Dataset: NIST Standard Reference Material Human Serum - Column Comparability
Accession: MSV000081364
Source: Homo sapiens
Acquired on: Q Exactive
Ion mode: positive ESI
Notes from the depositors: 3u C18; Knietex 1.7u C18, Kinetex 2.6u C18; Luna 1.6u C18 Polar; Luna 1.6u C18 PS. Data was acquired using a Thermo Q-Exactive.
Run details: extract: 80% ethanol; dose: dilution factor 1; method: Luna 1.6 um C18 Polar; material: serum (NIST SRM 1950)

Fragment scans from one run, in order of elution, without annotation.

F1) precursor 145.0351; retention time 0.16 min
[145.0350,1%]; [138.9912,3%]; [135.0074,1%]; [125.9863,1%]; [123.0225,1%]; [122.0191,53%]; [121.9660,17%]; [120.9807,21%]; [118.9671,1%]; [103.9553,1%]; [102.9701,32%]; [97.0075,3%]; [86.9557,1%]; [85.9630,3%]; [84.9597,100%]; [62.9294,3%]; [56.9652,4%]

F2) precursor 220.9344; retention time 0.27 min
[215.1508,2%]; [203.0584,2%]; [183.1547,2%]; [178.0641,10%]; [177.0607,4%]; [164.0291,2%]; [161.0560,2%]; [160.0542,23%]; [159.0505,7%]; [120.0032,2%]; [113.0010,1%]; [92.9808,6%]; [91.9799,7%]; [90.9765,27%]; [86.9930,2%]; [82.9449,100%]; [62.9821,4%]

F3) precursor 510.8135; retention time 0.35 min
[436.8900,2%]; [337.9184,2%]; [277.9675,7%]; [272.9292,2%]; [272.7964,2%]; [271.9637,3%]; [220.0674,8%]; [214.8372,3%]; [212.9746,3%]; [209.9468,2%]; [164.0292,4%]; [163.0532,2%]; [162.0501,100%]; [160.0346,13%]; [132.9867,2%]; [107.9562,2%]; [98.9190,27%]; [96.9217,85%]; [94.9356,2%]; [82.9450,3%]; [80.9480,11%]

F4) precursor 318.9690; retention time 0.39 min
[264.9856,2%]; [212.9720,2%]; [204.0554,2%]; [203.0524,85%]; [200.9723,1%]; [194.0222,13%]; [191.0402,6%]; [154.9698,2%]; [150.9977,2%]; [150.9768,8%]; [150.0136,2%]; [138.9064,21%]; [135.0028,38%]; [132.9872,7%]; [82.9450,19%]; [80.9479,100%]

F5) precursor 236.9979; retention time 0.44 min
[236.9982,33%]; [211.7572,1%]; [191.9516,2%]; [186.9745,2%]; [179.0291,12%]; [177.0604,2%]; [177.0246,4%]; [174.9974,2%]; [161.0183,2%]; [158.0189,2%]; [156.9871,4%]; [147.0025,12%]; [138.0526,3%]; [135.0024,3%]; [132.9871,100%]; [131.0080,3%]; [103.0129,24%]; [90.9762,2%]; [80.9479,6%]; [78.0497,1%]; [72.0810,2%]; [62.9821,15%]

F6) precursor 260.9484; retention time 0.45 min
[191.9513,1%]; [143.0317,1%]; [136.0063,1%]; [135.0028,100%]; [132.9873,1%]; [128.0277,2%]; [82.9450,17%]; [80.9480,31%]

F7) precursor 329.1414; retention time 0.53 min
[234.9807,2%]; [212.9979,2%]; [203.0533,6%]; [182.9956,2%]; [177.0685,2%]; [176.0656,100%]; [176.0297,5%]; [149.0185,19%]; [113.1488,1%]; [82.9449,1%]; [80.9479,22%]; [62.9822,1%]

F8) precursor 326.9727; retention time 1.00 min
[321.9679,16%]; [303.9563,100%]; [302.9606,3%]; [285.9461,6%]; [262.2289,3%]; [243.7961,3%]; [239.9958,18%]; [225.0022,3%]; [224.0002,39%]; [221.9856,5%]; [212.0005,4%]; [193.9905,3%]; [181.9913,2%]; [153.0367,3%]; [111.8727,3%]; [70.0901,2%]

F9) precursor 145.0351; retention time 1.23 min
[145.0354,1%]; [138.9913,3%]; [135.0074,2%]; [128.0194,1%]; [125.9860,1%]; [122.0191,62%]; [121.9661,7%]; [120.9807,19%]; [103.9734,1%]; [102.9702,32%]; [100.1120,5%]; [100.0216,2%]; [97.0076,6%]; [86.9556,1%]; [85.9630,2%]; [84.9597,100%]; [62.9295,1%]; [56.9652,5%]

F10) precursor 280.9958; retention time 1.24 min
[280.9954,5%]; [272.0135,4%]; [271.0119,100%]; [259.0608,5%]; [253.0007,35%]; [212.8282,3%]; [180.0639,14%]; [84.9597,9%]; [51.0248,2%]

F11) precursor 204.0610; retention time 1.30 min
[199.9767,10%]; [188.0710,49%]; [181.9655,8%]; [181.9507,9%]; [181.0449,100%]; [163.9405,24%]; [163.0345,91%]; [163.0024,7%]; [161.0396,6%]; [153.9557,7%]; [153.0502,9%]; [148.9772,4%]; [146.9611,10%]; [146.0602,29%]; [139.9818,9%]; [128.9511,18%]; [120.9805,5%]; [102.9704,6%]; [85.0284,10%]; [84.9597,41%]; [56.9652,5%]; [55.9349,8%]

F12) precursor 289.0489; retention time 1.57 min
[279.0639,34%]; [266.9840,6%]; [266.9110,27%]; [261.0541,100%]; [255.9180,3%]; [248.9741,15%]; [248.9002,21%]; [243.0433,4%]; [238.9158,15%]; [237.9077,16%]; [235.0757,5%]; [227.2021,4%]; [220.9055,8%]; [217.0645,15%]; [215.0501,6%]; [210.9218,14%]; [192.9105,18%]; [192.0332,8%]; [185.0116,5%]; [90.9768,7%]; [84.9598,23%]; [56.9653,4%]

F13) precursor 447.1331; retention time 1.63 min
[447.1333,17%]; [430.1065,10%]; [403.1180,1%]; [402.1113,8%]; [316.0609,6%]; [280.0686,2%]; [279.0958,1%]; [279.0647,46%]; [262.0576,6%]; [261.0543,100%]; [243.0434,5%]; [235.0756,10%]; [233.0594,2%]; [222.0439,1%]; [217.0650,13%]; [215.0487,5%]; [206.0498,2%]; [205.0970,2%]; [192.0331,10%]; [188.0703,9%]; [146.0598,2%]; [56.9653,1%]

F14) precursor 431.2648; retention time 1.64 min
[228.1790,6%]; [228.0826,1%]; [227.1754,100%]; [227.0791,14%]; [210.0524,1%]; [209.1648,15%]; [188.0704,2%]; [114.0913,5%]; [113.1073,1%]; [96.0807,7%]

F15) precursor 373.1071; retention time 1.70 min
[350.9698,8%]; [332.9637,4%]; [280.0673,4%]; [279.0648,50%]; [261.0540,100%]; [238.9162,7%]; [235.0759,14%]; [220.9058,15%]; [217.0653,18%]; [215.0500,6%]; [210.9209,4%]; [192.9094,4%]; [192.7785,3%]; [192.0327,17%]; [175.0344,7%]; [119.9249,3%]; [66.9823,3%]

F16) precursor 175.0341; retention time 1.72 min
[175.0342,37%]; [169.9483,17%]; [158.0029,14%]; [152.9388,3%]; [151.9375,100%]; [151.0185,4%]; [144.9662,14%]; [133.9267,20%]; [131.9739,4%]; [126.9553,10%]; [125.0025,75%]; [113.9636,4%]; [106.9921,24%]; [101.0789,5%]; [100.0756,32%]; [97.0076,22%]; [92.9000,32%]; [84.9597,16%]; [77.0815,3%]; [70.0655,5%]; [60.0560,5%]

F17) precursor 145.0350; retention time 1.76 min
[145.0348,2%]; [138.9911,4%]; [135.0074,2%]; [125.9860,1%]; [122.0191,64%]; [121.9660,11%]; [120.9807,22%]; [118.0650,6%]; [102.9702,32%]; [97.0076,5%]; [86.9558,1%]; [85.9631,3%]; [85.0284,1%]; [84.9597,100%]; [81.0143,1%]; [62.9295,1%]; [56.9652,5%]

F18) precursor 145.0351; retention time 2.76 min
[145.0351,1%]; [138.9912,3%]; [135.0078,2%]; [125.9860,1%]; [123.0228,1%]; [122.0191,66%]; [121.9660,12%]; [120.9808,22%]; [116.9971,1%]; [104.0086,1%]; [102.9702,32%]; [97.0076,6%]; [86.9557,1%]; [85.9631,2%]; [84.9597,100%]; [62.9295,1%]; [56.9652,5%]

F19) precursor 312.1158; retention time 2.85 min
[312.1157,100%]; [288.9275,28%]; [269.8504,8%]; [269.0739,31%]; [266.9107,29%]; [248.9009,53%]; [238.9155,10%]; [226.0330,30%]; [220.9054,14%]; [216.1138,6%]; [210.9212,13%]; [192.9105,29%]; [159.0158,7%]; [84.9597,25%]; [70.0654,6%]

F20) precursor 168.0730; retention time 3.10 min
[154.0625,2%]; [151.1232,1%]; [145.0572,3%]; [144.9827,1%]; [143.9968,7%]; [139.9823,2%]; [138.9915,3%]; [126.9721,1%]; [125.9863,2%]; [120.9808,20%]; [116.9660,4%]; [102.9702,31%]; [86.9557,1%]; [85.9630,3%]; [84.9597,100%]; [56.9652,4%]

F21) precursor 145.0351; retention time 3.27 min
[145.0354,2%]; [138.9910,2%]; [135.0077,1%]; [122.0192,99%]; [121.9662,28%]; [120.9809,23%]; [104.0085,2%]; [103.9554,2%]; [102.9703,33%]; [97.0076,9%]; [86.9557,2%]; [85.9633,2%]; [84.9598,100%]; [62.9295,5%]; [56.9652,5%]

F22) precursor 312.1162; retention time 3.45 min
[312.1162,90%]; [288.9284,33%]; [269.0741,23%]; [266.9114,69%]; [254.1413,7%]; [248.9007,100%]; [238.9161,32%]; [226.0321,24%]; [220.9057,36%]; [210.9218,32%]; [194.0797,8%]; [192.9102,57%]; [174.9002,7%]; [84.9599,40%]

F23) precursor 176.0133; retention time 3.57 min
[176.0135,18%]; [159.9691,3%]; [158.9616,5%]; [158.0031,17%]; [153.9562,26%]; [151.9376,26%]; [148.0178,4%]; [146.9613,71%]; [135.9454,22%]; [131.9740,4%]; [128.9508,71%]; [125.9610,13%]; [125.0026,100%]; [113.9632,9%]; [107.9504,4%]; [106.9920,27%]; [102.9707,3%]; [97.0077,23%]; [90.9475,4%]; [88.9684,15%]; [84.9598,14%]; [55.9349,19%]

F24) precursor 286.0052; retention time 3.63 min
[286.0060,3%]; [281.0001,55%]; [264.9944,1%]; [262.9894,65%]; [244.9792,7%]; [243.1589,1%]; [222.0414,1%]; [222.0211,6%]; [217.0383,19%]; [201.0445,10%]; [200.0303,3%]; [199.0278,100%]; [184.0044,7%]; [183.0332,8%]; [181.9985,1%]; [181.0172,35%]; [163.0061,5%]; [145.9172,2%]; [109.0831,1%]; [60.0049,1%]

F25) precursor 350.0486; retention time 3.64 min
[308.9666,1%]; [304.0157,15%]; [299.0111,7%]; [286.0053,19%]; [282.0038,3%]; [280.9999,100%]; [267.9946,3%]; [263.9921,3%]; [262.9894,78%]; [244.9782,10%]; [217.0386,15%]; [201.0434,4%]; [200.0303,2%]; [199.0278,87%]; [184.0045,5%]; [183.0331,3%]; [181.0172,31%]; [163.0071,3%]

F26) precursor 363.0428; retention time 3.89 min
[363.0435,58%]; [354.0616,11%]; [353.0591,100%]; [344.0551,7%]; [336.0521,3%]; [335.0480,33%]; [335.0071,1%]; [317.0359,10%]; [289.0967,3%]; [278.0110,3%]; [271.0869,3%]; [250.0067,1%]; [231.9952,3%]; [226.0498,11%]; [208.0394,24%]; [198.0544,5%]; [180.0444,7%]; [102.9704,1%]; [84.9597,6%]; [56.9651,1%]

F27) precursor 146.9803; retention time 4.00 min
[146.9804,3%]; [143.9962,3%]; [142.0255,10%]; [130.0866,3%]; [130.0498,3%]; [124.0148,62%]; [123.9644,100%]; [123.0226,9%]; [122.0195,13%]; [121.0285,27%]; [120.9805,4%]; [106.9631,4%]; [105.9540,11%]; [102.9704,8%]; [97.0076,12%]; [92.0181,3%]; [88.9527,15%]; [84.9599,25%]; [84.0808,10%]; [84.0444,3%]; [64.9277,16%]; [56.9654,7%]

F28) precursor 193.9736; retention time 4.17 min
[170.9733,2%]; [135.0439,100%]; [107.0490,5%]; [58.0655,32%]

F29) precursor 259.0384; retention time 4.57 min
[238.9854,3%]; [231.0180,16%]; [214.0099,5%]; [213.0069,100%]; [194.9963,24%]; [187.0279,20%]; [169.0174,14%]; [105.9813,3%]; [104.0672,2%]; [73.9175,2%]; [56.9653,5%]

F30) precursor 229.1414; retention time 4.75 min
[229.1408,100%]; [109.1014,10%]; [88.9988,6%]; [84.8650,5%]; [81.0700,6%]; [64.9393,5%]
